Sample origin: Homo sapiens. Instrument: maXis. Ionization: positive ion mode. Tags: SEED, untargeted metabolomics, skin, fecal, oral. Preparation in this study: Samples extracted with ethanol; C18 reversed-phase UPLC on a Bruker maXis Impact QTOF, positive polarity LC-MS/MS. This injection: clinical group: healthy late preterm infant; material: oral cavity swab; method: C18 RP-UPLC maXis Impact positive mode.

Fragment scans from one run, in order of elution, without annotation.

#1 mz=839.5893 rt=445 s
[
89.0610, 1
133.0888, 2
835.6351, 1
836.6398, 1
839.5895, 100
]

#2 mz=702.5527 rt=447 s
[
71.0871, 5
85.1037, 12
87.0457, 4
89.0618, 45
99.1178, 4
111.1189, 3
113.1356, 7
117.0934, 7
127.1505, 11
131.0731, 4
133.0888, 100
134.0924, 6
141.1668, 5
175.1011, 5
177.1163, 53
178.1201, 4
183.2157, 17
184.2185, 4
221.1439, 11
227.2426, 7
265.1707, 4
271.2693, 9
315.2966, 11
459.2933, 3
503.3169, 9
685.5260, 22
686.5308, 9
702.5530, 44
]

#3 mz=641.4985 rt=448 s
[
85.1033, 6
89.0616, 27
99.1188, 3
113.1351, 3
117.0937, 3
133.0887, 43
134.0910, 3
177.1163, 18
183.2145, 5
221.1430, 4
325.2065, 100
326.2094, 16
337.1126, 71
338.1159, 13
340.2265, 3
]

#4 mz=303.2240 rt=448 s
[
71.0147, 23
89.0248, 100
145.0892, 20
]

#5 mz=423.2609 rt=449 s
[
134.9872, 9
152.9984, 41
162.9830, 34
180.9940, 100
181.9979, 4
199.0049, 17
237.0578, 5
]

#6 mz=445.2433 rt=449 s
[
179.0720, 5
259.0406, 4
315.1049, 5
333.1159, 3
389.1797, 7
443.3452, 100
445.2434, 16
]

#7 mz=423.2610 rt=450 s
[
134.9872, 11
152.9986, 46
162.9832, 34
180.9943, 100
181.9975, 4
199.0051, 15
237.0581, 4
]

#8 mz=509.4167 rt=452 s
[
71.0876, 12
85.1028, 24
86.1057, 4
87.0462, 6
89.0618, 100
90.0644, 6
99.1165, 3
113.1347, 3
117.0928, 4
127.1498, 4
133.0887, 96
134.0942, 9
177.1171, 37
183.2162, 10
221.1427, 4
274.1837, 9
283.1823, 6
296.2007, 44
296.7011, 12
318.2129, 6
327.2040, 6
367.0909, 11
369.1788, 4
385.0975, 6
397.1727, 4
441.1646, 9
465.3957, 4
475.2794, 4
]

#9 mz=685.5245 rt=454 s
[
71.0890, 3
85.1037, 12
89.0611, 62
99.1201, 3
107.0712, 4
113.1336, 4
117.0937, 11
127.1520, 8
131.0746, 5
133.0883, 100
134.0922, 5
161.1217, 5
177.1162, 44
183.2145, 21
221.1406, 10
265.1714, 4
271.2716, 6
315.2956, 4
355.2904, 17
362.2383, 5
371.2378, 3
445.2430, 6
619.4553, 10
636.4201, 9
651.3923, 5
653.3884, 3
682.4510, 9
683.4581, 4
]

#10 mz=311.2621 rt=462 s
[
105.0351, 37
149.0397, 6
149.0620, 100
179.0042, 4
311.2644, 23
]

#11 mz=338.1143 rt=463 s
[
197.0162, 18
207.0560, 22
251.0861, 17
338.1138, 100
]

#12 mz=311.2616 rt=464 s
[
105.0350, 30
149.0627, 100
215.0259, 7
309.1327, 5
311.2590, 11
]

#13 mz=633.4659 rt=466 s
[
109.1027, 1
261.1125, 4
262.1167, 2
337.1142, 3
409.1321, 2
410.1390, 4
549.3181, 1
630.1553, 1
630.2520, 11
631.2492, 3
631.3752, 1
631.4309, 5
633.4662, 100
]

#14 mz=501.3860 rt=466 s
[
459.3127, 1
485.3566, 1
498.2854, 1
498.3666, 1
499.2858, 1
499.3809, 12
501.3861, 100
]

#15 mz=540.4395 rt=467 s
[
81.0712, 4
89.0607, 4
102.0920, 7
123.1191, 19
133.0880, 9
177.1160, 5
283.2694, 27
284.2727, 5
327.2077, 3
340.3275, 100
341.3315, 23
366.3427, 5
540.4374, 32
]

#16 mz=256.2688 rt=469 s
[
102.0942, 13
116.1076, 5
256.2681, 100
]

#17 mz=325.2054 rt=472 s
[
105.0371, 5
184.2091, 11
186.2254, 100
187.2303, 15
197.0144, 6
215.0270, 8
233.0805, 4
325.2094, 16
]

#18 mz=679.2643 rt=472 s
[
337.1107, 48
338.1139, 9
365.1428, 100
366.1463, 24
367.1491, 4
677.4933, 45
]

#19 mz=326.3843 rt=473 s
[
184.2096, 2
186.2253, 22
187.2294, 2
326.3846, 100
]

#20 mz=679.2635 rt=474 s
[
337.1104, 47
338.1133, 9
365.1428, 100
366.1472, 23
677.4940, 37
]

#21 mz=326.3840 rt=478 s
[
95.0881, 3
184.2105, 5
186.2246, 26
187.2310, 2
326.3849, 100
]

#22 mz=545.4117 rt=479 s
[
105.0325, 1
233.0815, 2
331.2149, 1
337.1115, 13
338.1143, 2
389.2522, 1
505.3476, 1
543.3934, 1
545.4125, 100
]

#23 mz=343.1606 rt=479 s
[
105.0349, 77
106.0372, 11
163.0788, 100
164.0817, 7
179.0048, 3
215.0248, 4
]

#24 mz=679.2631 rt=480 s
[
337.1100, 49
338.1140, 11
365.1427, 100
366.1457, 24
367.1446, 4
677.4915, 19
]

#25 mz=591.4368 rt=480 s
[
411.3691, 100
412.3734, 29
413.3759, 5
429.3820, 4
589.4399, 48
591.4417, 3
]

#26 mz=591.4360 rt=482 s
[
411.3696, 100
412.3736, 39
413.3740, 6
429.3832, 4
589.4376, 42
591.4377, 3
]

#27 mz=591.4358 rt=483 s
[
411.3690, 57
412.3732, 20
589.4390, 100
591.4442, 5
]

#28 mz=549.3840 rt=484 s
[
233.0819, 3
337.1131, 31
338.1119, 6
381.1934, 3
407.0593, 4
545.4086, 3
546.4157, 22
546.4938, 3
547.3719, 8
547.4174, 7
549.3845, 100
]

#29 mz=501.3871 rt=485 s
[
165.0923, 3
443.2248, 3
498.2857, 3
498.3581, 3
499.3826, 52
501.3834, 100
]

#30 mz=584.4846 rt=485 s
[
85.0993, 30
89.0614, 78
133.0886, 100
149.0624, 30
177.1152, 66
285.2827, 30
337.1098, 35
558.0350, 53
581.3157, 40
]

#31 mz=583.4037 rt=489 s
[
149.0613, 2
175.1376, 5
267.1583, 3
337.1104, 3
338.1132, 2
429.2999, 2
505.3493, 3
558.0236, 3
563.3945, 2
580.3951, 4
581.0659, 2
581.3764, 2
583.4018, 100
]

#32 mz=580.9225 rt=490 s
[
117.0936, 64
175.1395, 42
233.1746, 39
267.1620, 88
337.1094, 100
338.1126, 35
577.8976, 40
578.3846, 49
579.3912, 33
579.4218, 33
]

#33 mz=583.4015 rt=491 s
[
89.0631, 2
117.0913, 4
177.1150, 3
267.1602, 3
337.1120, 3
365.1467, 2
447.3051, 3
558.0194, 8
580.3871, 2
580.8980, 2
581.3500, 3
581.4127, 3
583.4006, 100
]

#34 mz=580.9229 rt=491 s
[
117.0931, 69
133.0873, 48
267.1646, 100
337.1115, 98
365.1383, 40
483.3764, 50
579.3560, 49
]

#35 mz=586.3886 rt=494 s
[
89.0609, 13
133.0882, 15
144.0804, 5
166.0936, 7
177.1180, 6
199.1006, 3
333.1905, 5
337.1099, 4
377.2129, 5
437.2499, 3
558.0255, 6
583.3011, 5
583.4034, 100
583.9028, 54
584.4105, 13
]

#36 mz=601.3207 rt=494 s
[
159.0215, 1
177.0322, 4
179.0713, 13
180.0746, 1
259.0378, 16
260.0417, 1
315.1017, 39
316.1049, 5
333.1165, 1
371.1273, 2
397.1100, 1
427.1902, 1
443.1870, 3
445.2009, 2
471.1840, 10
472.1847, 3
499.2505, 12
500.2554, 3
501.2666, 4
502.2697, 1
527.2468, 17
528.2486, 4
545.2567, 16
546.2597, 4
599.4557, 2
601.3206, 100
]

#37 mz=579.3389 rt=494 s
[
152.9969, 8
162.9817, 8
180.9926, 42
199.0032, 8
216.9935, 6
219.0078, 9
235.0042, 34
236.0066, 3
237.0564, 10
244.9891, 19
262.9995, 100
264.0025, 8
281.0106, 4
291.0667, 4
319.0627, 14
337.0757, 3
375.1275, 5
393.1365, 5
449.2011, 7
]

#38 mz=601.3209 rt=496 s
[
159.0214, 1
177.0317, 3
179.0709, 12
180.0756, 1
259.0381, 15
260.0426, 1
315.1019, 37
316.1051, 5
369.1128, 1
371.1289, 1
427.1933, 2
443.1885, 4
445.2056, 2
471.1819, 9
472.1865, 2
499.2521, 10
500.2535, 3
501.2655, 4
527.2458, 15
528.2504, 4
545.2573, 16
546.2596, 4
601.3206, 100
]

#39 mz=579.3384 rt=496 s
[
152.9971, 6
162.9815, 8
180.9926, 50
199.0032, 9
216.9929, 7
219.0087, 9
235.0037, 35
237.0559, 9
244.9888, 20
262.9998, 100
264.0027, 10
275.0730, 3
281.0106, 4
291.0678, 5
319.0622, 15
337.0732, 3
375.1262, 6
393.1368, 6
449.2003, 7
]

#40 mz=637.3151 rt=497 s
[
147.1190, 6
239.0496, 4
337.0281, 23
393.0922, 32
394.0977, 4
469.1253, 6
525.1880, 29
526.1914, 8
581.2513, 100
582.2559, 32
583.2590, 6
637.3148, 39
]

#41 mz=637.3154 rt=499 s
[
147.1192, 7
239.0512, 5
337.0294, 29
338.0327, 4
393.0923, 38
394.0954, 6
469.1249, 6
525.1877, 33
526.1914, 9
581.2518, 100
582.2549, 31
583.2576, 6
637.3155, 36
]

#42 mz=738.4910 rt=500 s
[
85.1034, 1
89.0601, 6
111.1190, 1
117.0948, 1
131.0705, 1
133.0879, 6
134.0907, 1
144.0794, 5
166.0929, 3
175.0986, 1
177.1166, 5
188.1075, 3
210.1203, 1
221.1442, 2
300.2310, 1
333.1945, 2
337.1114, 1
377.2182, 3
419.2275, 1
421.2445, 1
457.3209, 1
551.3192, 1
556.4740, 1
735.4738, 2
735.5358, 8
736.0041, 1
736.5291, 4
738.4876, 100
]

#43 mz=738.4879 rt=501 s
[
83.0884, 1
89.0606, 6
111.1184, 1
117.0919, 1
133.0885, 7
144.0792, 5
166.0937, 3
177.1153, 5
188.1071, 2
199.1026, 1
221.1428, 3
232.1331, 1
254.1450, 1
276.1605, 1
289.1641, 1
333.1940, 2
337.1124, 2
365.1421, 1
375.1999, 1
377.2194, 2
421.2458, 3
724.4509, 1
735.5326, 26
736.0038, 2
736.4319, 1
736.5359, 12
738.4872, 100
]

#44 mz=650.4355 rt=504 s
[
89.0607, 3
133.0881, 6
144.0787, 3
177.1152, 4
337.1100, 99
338.1134, 17
647.4798, 13
648.4836, 5
650.4326, 100
]

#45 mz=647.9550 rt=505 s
[
89.0611, 8
133.0878, 12
144.0800, 5
166.0929, 5
177.1146, 9
333.1949, 4
337.1098, 100
338.1129, 13
]

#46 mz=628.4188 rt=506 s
[
85.1037, 1
89.0605, 4
117.0923, 1
133.0874, 6
144.0789, 3
166.0936, 2
177.1158, 3
188.1080, 1
221.1425, 1
333.1929, 1
377.2222, 2
419.2331, 1
421.2522, 1
485.3519, 1
551.3051, 1
625.0494, 1
625.4056, 2
625.9107, 1
626.4125, 1
628.4187, 100
]

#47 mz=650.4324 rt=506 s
[
133.0877, 4
337.1097, 100
338.1127, 17
647.4785, 7
648.4855, 3
650.4317, 71
]

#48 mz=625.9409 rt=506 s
[
89.0607, 7
133.0879, 13
144.0787, 6
166.0919, 3
177.1155, 8
477.9965, 4
479.0021, 3
540.0141, 6
541.0161, 9
559.0271, 4
622.0377, 29
623.0408, 100
624.0418, 16
]

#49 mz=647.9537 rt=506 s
[
89.0613, 5
133.0872, 7
144.0792, 4
177.1143, 6
337.1094, 100
338.1118, 12
]

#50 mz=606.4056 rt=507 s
[
85.1035, 1
89.0605, 4
117.0932, 1
133.0881, 6
144.0788, 3
166.0920, 2
177.1146, 3
188.1051, 1
210.1166, 1
221.1424, 1
289.1669, 1
333.1915, 1
377.2183, 2
419.2331, 1
421.2430, 1
427.3074, 1
569.3217, 1
603.3965, 2
603.4512, 8
603.8959, 1
604.4009, 1
604.4578, 3
606.4051, 100
]

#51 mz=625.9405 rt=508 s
[
89.0610, 3
133.0880, 5
144.0798, 3
477.9953, 4
540.0138, 5
541.0157, 6
622.0376, 26
623.0403, 100
624.0419, 17
]
